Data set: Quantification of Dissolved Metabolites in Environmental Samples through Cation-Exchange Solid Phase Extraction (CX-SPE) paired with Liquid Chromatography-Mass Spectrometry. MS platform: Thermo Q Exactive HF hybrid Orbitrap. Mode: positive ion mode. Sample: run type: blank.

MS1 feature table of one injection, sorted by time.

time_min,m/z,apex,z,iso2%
5.93,106.065,2.8e4,-,-
5.93,97.051,2.3e4,-,-
5.93,70.041,2.2e4,-,-
5.93,61.068,1.5e4,-,-
5.94,78.956,2.2e4,-,-
5.94,182.118,2.0e4,-,-
5.94,165.139,1.6e4,-,-
5.96,227.212,9.4e4,-,-
5.96,312.276,5.1e4,-,-
5.96,230.045,4.0e4,-,-
5.96,131.082,3.3e4,-,-
5.96,135.067,1.9e4,-,-
5.96,371.327,1.9e4,-,-
5.96,212.164,1.8e4,-,-
5.96,202.108,1.8e4,-,-
5.96,251.985,1.5e4,-,-
5.97,405.199,1.1e5,-,-
5.97,166.050,4.4e4,-,-
5.97,189.113,3.6e4,-,-
5.97,352.047,2.7e4,-,-
5.97,308.197,2.5e4,-,-
5.97,299.160,2.4e4,-,-
5.97,288.144,2.3e4,-,-
5.97,141.113,2.2e4,-,-
5.97,177.113,1.9e4,-,-
5.97,82.049,1.6e4,-,-
5.99,229.199,3.1e4,-,-
5.99,86.097,2.5e4,-,-
5.99,208.170,2.5e4,-,-
5.99,410.183,2.3e4,-,-
5.99,111.081,1.9e4,-,-
5.99,230.118,1.8e4,-,-
5.99,358.234,1.6e4,-,-
5.99,695.146,1.6e4,-,-
5.99,82.945,1.5e4,-,-
6.00,484.058,2.5e4,-,-
6.00,156.102,2.4e4,-,-
6.00,217.089,1.8e4,-,-
6.00,152.118,1.6e4,-,-
6.02,156.138,1.5e4,-,-
6.04,91.051,1.3e5,-,-
6.04,121.076,1.8e4,-,-
6.05,137.071,2.8e4,-,-
6.05,335.159,1.7e4,-,-
6.07,148.039,2.4e4,-,-
6.07,493.327,2.0e4,-,-
6.07,372.961,1.9e4,-,-
6.07,227.281,1.9e4,-,-
6.07,135.044,1.7e4,-,-
6.07,88.022,1.6e4,-,-
6.08,158.096,2.7e4,-,-
6.10,213.094,1.3e5,-,-
6.10,141.074,3.4e4,-,-
6.10,371.229,2.1e4,-,-
6.10,308.197,2.0e4,-,-
6.10,312.041,1.8e4,-,-
6.10,406.056,1.8e4,-,-
6.10,181.033,1.5e4,-,-
6.11,105.045,1.1e5,-,-
6.11,292.036,9.2e4,-,-
6.11,166.975,5.7e4,-,-
6.11,188.032,2.7e4,-,-
6.11,146.118,2.4e4,-,-
6.11,319.055,2.1e4,-,-
6.11,399.347,2.0e4,-,-
6.11,154.050,2.0e4,-,-
6.11,198.112,1.9e4,-,-
6.11,167.118,1.9e4,-,-
6.11,108.045,1.7e4,-,-
6.11,149.060,1.5e4,-,-
6.13,222.113,2.9e4,-,-
6.13,406.204,2.7e4,-,-
6.13,198.149,2.5e4,-,-
6.13,314.179,2.5e4,-,-
6.13,180.113,2.4e4,-,-
6.13,256.264,2.3e4,-,-
6.13,138.055,2.2e4,-,-
6.13,141.102,2.2e4,-,-
6.13,464.993,2.1e4,-,-
6.13,132.056,2.1e4,-,-
6.13,297.049,1.9e4,-,-
6.13,95.050,1.9e4,-,-
6.13,245.113,1.7e4,-,-
6.13,397.398,1.5e4,-,-
6.13,421.173,1.4e4,-,-
6.13,344.228,1.4e4,-,-
6.15,162.055,1.2e5,-,-
6.15,290.269,6.9e4,-,-
6.15,512.503,2.7e4,-,-
6.15,194.129,2.2e4,-,-
6.15,110.080,2.2e4,-,-
6.15,163.087,2.1e4,-,-
6.15,127.050,2.1e4,-,-
6.15,680.994,2.1e4,-,-
6.15,211.169,2.0e4,-,-
6.15,246.134,2.0e4,-,-
6.15,136.076,1.8e4,-,-
6.15,422.202,1.6e4,-,-
6.16,258.243,2.3e4,-,-
6.16,439.211,2.2e4,-,-
6.16,339.264,1.9e4,-,-
6.16,189.066,1.8e4,-,-
6.16,94.053,1.8e4,-,-
6.16,355.102,1.6e4,-,-
6.16,283.165,1.6e4,-,-
6.16,243.134,1.5e4,-,-
6.16,165.139,1.5e4,-,-
6.18,366.211,2.6e4,-,-
6.18,452.321,1.9e4,-,-
6.19,318.300,2.1e4,-,-
6.19,140.959,2.0e4,-,-
6.21,474.144,3.5e4,-,-
6.21,370.186,1.8e4,-,-
6.21,148.097,1.7e4,-,-
6.22,164.093,1.9e4,-,-
6.22,224.092,1.8e4,-,-
6.26,505.120,2.8e4,-,-
6.26,128.107,2.8e4,-,-
6.26,218.211,2.2e4,-,-
6.26,370.234,1.8e4,-,-
6.27,339.621,1.0e5,-,-
6.27,105.034,2.6e4,-,-
6.27,371.327,2.4e4,-,-
6.27,205.061,2.1e4,-,-
6.27,175.017,1.8e4,-,-
6.27,234.185,1.8e4,-,-
6.27,240.123,1.7e4,-,-
6.27,179.064,1.6e4,-,-
6.27,194.129,1.6e4,-,-
6.29,232.061,1.9e4,-,-
6.29,177.113,1.7e4,-,-
6.29,115.050,1.6e4,-,-
6.30,503.124,6.4e4,1,-
6.30,171.084,3.0e4,-,-
6.30,220.133,2.6e4,-,-
6.30,579.687,2.3e4,-,-
6.30,289.176,2.0e4,-,-
6.30,170.129,1.8e4,-,-
6.30,268.155,1.7e4,-,-
6.30,397.398,1.6e4,-,-
6.30,335.159,1.6e4,-,-
6.32,225.033,1.0e5,-,-
6.32,212.033,9.4e4,-,-
6.32,656.253,6.3e4,1,-
6.32,179.035,3.1e4,-,-
6.32,358.162,3.0e4,-,-
6.32,126.077,2.9e4,-,-
6.32,467.147,2.7e4,-,-
6.32,255.207,2.0e4,-,-
6.32,121.076,2.0e4,-,-
6.32,240.142,1.7e4,-,-
6.32,695.145,1.5e4,-,-
6.32,416.215,1.5e4,-,-
6.33,446.168,1.1e5,-,-
6.33,294.032,4.3e4,-,-
6.33,445.666,3.4e4,-,-
6.33,178.986,2.5e4,-,-
6.33,280.170,2.2e4,-,-
6.33,154.086,2.1e4,-,-
6.33,94.053,1.9e4,-,-
6.33,108.045,1.8e4,-,-
6.33,432.281,1.8e4,-,-
6.33,444.168,1.6e4,-,-
6.33,308.197,1.6e4,-,-
6.33,283.165,1.5e4,-,-
6.35,80.948,4.9e4,-,-
6.35,251.055,2.8e4,-,-
6.35,143.118,2.3e4,-,-
6.35,294.134,1.7e4,-,-
6.35,138.055,1.5e4,-,-
6.35,436.342,1.5e4,-,-
6.37,195.027,1.0e5,-,-
6.37,114.055,4.3e4,-,-
6.37,261.121,2.4e4,-,-
6.37,138.969,1.9e4,-,-
6.37,152.118,1.5e4,-,-
6.38,102.067,3.0e4,-,-
6.38,207.124,2.4e4,-,-
6.38,406.203,2.4e4,-,-
6.38,475.143,2.0e4,-,-
6.38,344.228,2.0e4,-,-
6.38,140.107,1.8e4,-,-
6.38,78.956,1.8e4,-,-
6.38,164.118,1.7e4,-,-
6.40,105.045,1.0e5,-,-
6.40,140.034,3.7e4,-,-
6.40,151.032,2.2e4,-,-
6.40,140.071,2.0e4,-,-
6.40,67.030,1.9e4,-,-
6.40,251.985,1.6e4,-,-
6.41,550.709,3.6e4,-,-
6.41,225.123,1.8e4,-,-
6.41,663.453,1.8e4,-,-
6.41,388.254,1.8e4,-,-
6.41,370.233,1.6e4,-,-
6.41,181.109,1.5e4,-,-
6.43,461.139,3.7e4,-,-
6.43,140.118,3.1e4,-,-
6.43,370.186,1.9e4,-,-
6.43,368.600,1.8e4,-,-
6.43,149.060,1.6e4,-,-
6.44,178.108,1.8e4,-,-
6.44,220.169,1.6e4,-,-
6.44,297.049,1.5e4,-,-
6.46,340.122,2.8e4,-,-
6.46,251.223,2.1e4,-,-
6.46,339.264,1.8e4,-,-
6.48,126.077,3.6e4,-,-
6.48,121.040,3.0e4,-,-
6.48,164.093,2.1e4,-,-
6.48,401.207,1.6e4,-,-
6.49,139.098,2.4e4,-,-
6.51,132.066,2.7e4,-,-
6.51,136.076,2.2e4,-,-
6.52,447.159,5.3e4,-,-
6.52,210.074,5.0e4,-,-
6.52,286.249,4.4e4,-,-
6.52,217.107,2.4e4,-,-
6.52,113.084,2.0e4,-,-
6.52,156.102,1.9e4,-,-
6.52,399.347,1.9e4,-,-
6.52,227.273,1.8e4,-,-
6.52,146.118,1.7e4,-,-
6.52,259.165,1.6e4,-,-
6.54,105.045,1.1e5,-,-
6.54,252.049,3.2e4,-,-
6.54,126.077,3.2e4,-,-
6.54,162.066,2.2e4,-,-
6.54,371.229,2.2e4,-,-
6.54,245.079,2.0e4,-,-
6.54,240.142,1.9e4,-,-
6.54,202.216,1.8e4,-,-
6.55,453.190,2.7e4,-,-
6.55,176.092,1.8e4,-,-
6.55,416.214,1.6e4,-,-
6.55,180.109,1.6e4,-,-
6.57,315.158,2.9e4,-,-
6.57,155.082,2.7e4,-,-
6.57,154.050,1.8e4,-,-
6.59,224.100,3.3e4,-,-
6.59,382.201,2.3e4,-,-
6.59,110.080,2.1e4,-,-
6.59,302.138,1.9e4,-,-
6.59,108.081,1.6e4,-,-
6.59,235.108,1.5e4,-,-
6.60,668.156,7.6e4,-,-
6.60,556.660,2.5e4,-,-
6.60,562.613,2.1e4,-,-
6.60,178.108,1.9e4,-,-
6.60,100.087,1.9e4,-,-
6.60,202.108,1.7e4,-,-
6.62,164.045,3.9e4,-,-
6.62,93.034,2.8e4,-,-
6.63,261.160,2.9e4,-,-
6.63,674.108,2.6e4,-,-
6.63,294.134,1.9e4,-,-
6.63,246.145,1.9e4,-,-
6.63,477.226,1.8e4,-,-
6.63,94.053,1.6e4,-,-
6.65,380.174,7.2e4,-,-
6.65,170.081,4.9e4,-,-
6.66,180.033,5.7e4,-,-
6.66,109.102,2.4e4,-,-
6.66,131.082,2.2e4,-,-
6.66,316.175,2.1e4,-,-
6.66,194.129,2.0e4,-,-
6.66,224.092,1.9e4,-,-
6.66,143.154,1.5e4,-,-
6.69,131.163,3.5e4,-,-
6.69,112.062,2.7e4,-,-
6.69,182.118,1.7e4,-,-
6.71,336.147,7.9e4,-,-
6.71,280.121,4.6e4,-,-
6.71,126.077,3.4e4,-,-
6.71,298.176,3.2e4,-,-
6.71,140.107,2.0e4,-,-
6.71,82.053,1.9e4,-,-
6.71,105.070,1.6e4,-,-
6.73,468.972,9.0e4,-,-
6.73,506.205,4.4e4,-,-
6.73,158.118,2.5e4,-,-
6.73,366.211,2.4e4,-,-
6.73,258.040,2.3e4,-,-
6.73,285.973,2.0e4,-,-
6.73,225.123,2.0e4,-,-
6.73,430.131,1.9e4,-,-
6.74,219.043,5.6e4,-,-
6.74,154.086,2.3e4,-,-
6.74,223.999,2.3e4,-,-
6.74,329.171,2.2e4,-,-
6.74,158.096,2.2e4,-,-
6.74,636.096,1.7e4,-,-
6.74,638.090,1.7e4,-,-
6.74,406.189,1.5e4,-,-
6.76,126.055,6.4e4,-,-
6.76,403.026,5.8e4,-,-
6.76,243.044,5.6e4,-,-
6.76,261.955,5.0e4,-,-
6.76,648.000,2.9e4,-,-
6.76,512.503,2.3e4,-,-
6.76,212.164,2.2e4,-,-
6.76,184.170,2.2e4,-,-
6.76,216.124,2.0e4,-,-
6.76,150.091,1.8e4,-,-
6.76,381.178,1.6e4,-,-
6.77,446.990,1.2e5,-,-
6.77,425.008,7.8e4,-,-
6.77,290.072,4.3e4,-,-
6.77,166.086,2.7e4,-,-
6.77,240.142,2.0e4,-,-
6.77,406.057,1.9e4,-,-
6.77,209.013,1.9e4,-,-
6.77,452.322,1.8e4,-,-
6.77,234.185,1.7e4,-,-
6.79,420.053,3.7e4,-,-
6.79,410.183,3.4e4,-,-
6.79,150.112,2.7e4,-,-
6.79,122.060,2.4e4,-,-
6.79,113.060,2.4e4,-,-
6.79,616.264,2.1e4,-,-
6.79,370.234,2.1e4,-,-
6.79,272.151,2.1e4,-,-
6.79,469.976,1.9e4,-,-
6.79,136.076,1.8e4,-,-
6.79,294.133,1.7e4,-,-
6.80,396.169,4.7e4,-,-
6.80,394.189,4.3e4,-,-
6.80,168.029,2.2e4,-,-
6.80,222.149,2.0e4,-,-
6.82,422.184,9.4e4,-,-
6.82,421.200,8.8e4,-,-
6.82,505.221,6.1e4,-,-
6.82,368.050,4.8e4,-,-
6.82,147.076,3.3e4,-,-
6.82,658.078,2.9e4,-,-
6.82,435.087,2.5e4,-,-
6.82,675.106,2.5e4,-,-
6.82,245.113,2.4e4,-,-
6.82,475.297,2.3e4,-,-
6.82,318.300,2.3e4,-,-
6.82,297.192,1.9e4,-,-
6.82,202.108,1.8e4,-,-
6.83,680.061,4.1e4,-,-
6.83,195.088,3.2e4,-,-
6.83,158.081,2.8e4,-,-
6.83,316.176,2.7e4,-,-
6.83,341.104,2.6e4,-,-
6.83,227.270,2.2e4,-,-
6.83,61.068,1.9e4,-,-
6.83,283.165,1.6e4,-,-
6.85,153.066,2.6e4,-,-
6.85,568.564,2.5e4,-,-
6.85,185.129,1.6e4,-,-
6.87,182.104,2.9e4,-,-
6.87,473.042,2.1e4,-,-
6.87,112.040,2.1e4,-,-
6.87,119.086,1.7e4,-,-
6.88,382.201,4.1e4,-,-
6.88,458.072,3.2e4,-,-
6.88,198.112,2.6e4,-,-
6.88,344.228,2.5e4,-,-
6.88,397.398,2.2e4,-,-
6.88,94.053,2.0e4,-,-
6.88,179.064,2.0e4,-,-
6.88,178.108,2.0e4,-,-
6.88,164.054,1.8e4,-,-
6.88,108.056,1.6e4,-,-
6.88,419.184,1.6e4,-,-
6.88,161.096,1.6e4,-,-
6.88,102.055,1.5e4,-,-
6.88,220.169,1.5e4,-,-
6.90,105.045,1.0e5,-,-
6.90,153.077,2.6e4,-,-
6.90,140.071,2.2e4,-,-
6.90,170.129,1.6e4,-,-
6.91,668.157,9.0e4,1,-
6.91,86.097,2.7e4,-,-
6.91,140.034,2.3e4,-,-
6.91,540.535,1.8e4,-,-
6.91,168.065,1.7e4,-,-
6.91,403.190,1.5e4,-,-
6.93,662.205,3.1e4,-,-
6.93,221.103,2.8e4,-,-
6.93,195.099,2.5e4,-,-
6.93,88.022,2.2e4,-,-
6.93,98.097,2.1e4,-,-
6.93,158.096,1.5e4,-,-
6.94,162.113,3.8e4,-,-
6.94,556.660,3.6e4,-,-
6.94,451.117,2.0e4,-,-
6.94,243.134,1.6e4,-,-
6.94,181.170,1.5e4,-,-
6.94,130.061,1.5e4,-,-
6.96,420.121,1.1e5,-,-
6.96,132.102,7.9e4,-,-
6.96,159.028,4.4e4,-,-
6.96,229.199,2.3e4,-,-
6.97,336.326,5.5e4,-,-
6.97,226.053,2.4e4,-,-
6.97,244.264,2.2e4,-,-
